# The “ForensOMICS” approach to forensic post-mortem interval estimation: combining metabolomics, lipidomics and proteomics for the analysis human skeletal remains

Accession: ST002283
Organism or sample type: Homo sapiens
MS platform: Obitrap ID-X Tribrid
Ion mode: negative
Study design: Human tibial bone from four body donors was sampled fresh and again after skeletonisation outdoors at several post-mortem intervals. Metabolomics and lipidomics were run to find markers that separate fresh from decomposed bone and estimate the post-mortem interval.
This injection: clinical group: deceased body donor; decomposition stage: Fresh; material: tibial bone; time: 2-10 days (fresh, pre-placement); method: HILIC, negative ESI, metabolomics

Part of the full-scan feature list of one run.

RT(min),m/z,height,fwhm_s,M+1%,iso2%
8.97,972.718,7.1e4,14,-,-
8.97,1010.631,5.3e4,5,43,-
8.97,666.557,4.4e4,6,65,-
8.97,858.595,4.1e4,6,-,-
8.97,905.601,3.8e4,8,-,-
8.97,625.260,3.6e4,13,-,-
8.97,700.444,3.6e4,9,-,-
8.97,963.749,3.4e4,7,-,-
8.97,977.599,3.3e4,5,-,-
8.97,694.596,3.1e4,5,-,-
8.97,706.597,3.0e4,7,-,-
8.98,909.636,1.3e5,6,68,-
8.98,864.817,1.1e5,5,-,-
8.98,971.649,9.1e4,5,-,-
8.98,421.297,7.1e4,40,35,-
8.98,931.613,5.9e4,6,63,-
8.99,761.569,1.4e5,5,60,-
9.00,618.351,4.3e4,40,-,-
9.01,650.570,1.6e5,6,49,-
9.01,870.663,8.3e4,6,53,-
9.01,765.622,8.3e4,5,75,18
9.01,1166.772,7.5e4,5,62,-
9.02,979.592,4.8e4,5,62,-
9.02,824.919,4.0e4,6,-,-
9.02,1163.930,3.3e4,4,-,-
9.02,661.399,3.1e4,21,-,-
9.03,1097.587,9.8e4,6,81,25
9.03,883.619,7.1e4,6,52,-
9.03,945.637,6.5e4,6,70,-
9.03,838.477,4.4e4,6,-,-
9.03,1019.569,3.3e4,3,-,-
9.03,906.603,3.1e4,8,-,-
9.04,957.601,1.2e5,6,54,43
9.04,1165.575,6.3e4,5,52,-
9.04,1047.578,3.1e4,5,-,-
9.05,1103.605,1.1e5,6,49,-
9.05,845.650,4.7e4,4,-,-
9.05,1093.575,4.1e4,6,-,-
9.05,1171.593,4.0e4,5,81,-
9.05,733.550,3.4e4,8,-,-
9.05,908.673,3.4e4,4,-,-
9.06,726.623,1.3e5,5,50,-
9.06,1025.588,6.7e4,5,51,31
9.06,536.197,4.8e4,25,-,-
9.06,714.414,4.7e4,16,-,-
9.06,773.637,4.1e4,7,-,-
9.08,648.591,4.5e4,3,-,-
9.08,758.464,3.3e4,20,-,-
9.09,1019.734,8.7e4,7,78,40
9.09,925.728,7.5e4,6,-,-
9.09,700.607,6.5e4,6,43,-
9.09,630.493,3.1e4,5,-,-
9.11,941.719,9.6e4,7,64,44
9.11,992.738,6.4e4,19,-,-
9.11,981.732,3.7e4,9,-,-
9.12,629.489,7.1e4,6,-,-
9.12,529.460,6.4e4,5,46,-
9.12,491.400,3.3e4,8,-,-
9.13,639.518,8.1e4,4,42,-
9.13,631.487,3.6e4,5,-,-
9.14,840.563,9.9e4,97,67,-
9.14,682.524,9.4e4,6,-,-
9.14,775.485,7.6e4,33,-,-
9.14,832.450,5.4e4,23,67,41
9.14,692.617,4.9e4,5,-,-
9.14,491.315,4.1e4,17,-,-
9.14,377.242,3.9e4,9,-,-
9.14,809.623,3.8e4,14,-,-
9.14,489.285,3.2e4,22,-,-
9.15,841.637,1.2e5,5,56,-
9.15,950.733,9.8e4,19,-,-
9.15,759.612,6.5e4,7,42,-
9.15,1061.743,6.3e4,8,51,-
9.15,1013.725,6.3e4,16,68,-
9.15,708.544,6.0e4,6,-,-
9.15,1035.725,5.2e4,15,-,-
9.15,929.705,4.7e4,4,-,-
9.15,1059.825,4.1e4,12,-,-
9.15,793.645,4.0e4,6,-,-
9.15,957.647,3.5e4,16,-,-
9.15,1114.740,3.0e4,3,-,-
9.15,859.627,3.4e4,4,-,-
9.15,1031.734,3.1e4,35,-,-
9.17,792.641,8.0e4,5,-,-
9.17,939.675,6.0e4,5,65,-
9.17,716.594,4.5e4,6,62,-
9.18,696.612,9.5e4,11,60,-
9.18,1015.739,9.0e4,34,-,-
9.18,990.644,5.6e4,6,79,-
9.18,963.705,4.6e4,13,65,-
9.18,637.321,3.2e4,15,-,-
9.19,596.560,5.6e4,4,-,-
9.19,626.570,5.3e4,6,44,-
9.19,1057.632,3.5e4,4,71,-
9.20,1036.744,8.9e4,6,61,26
9.20,995.660,8.6e4,5,60,-
9.20,989.722,7.4e4,21,-,-
9.20,686.584,3.4e4,9,-,-
9.20,611.381,3.1e4,22,-,-
9.21,1072.709,3.7e4,4,-,-
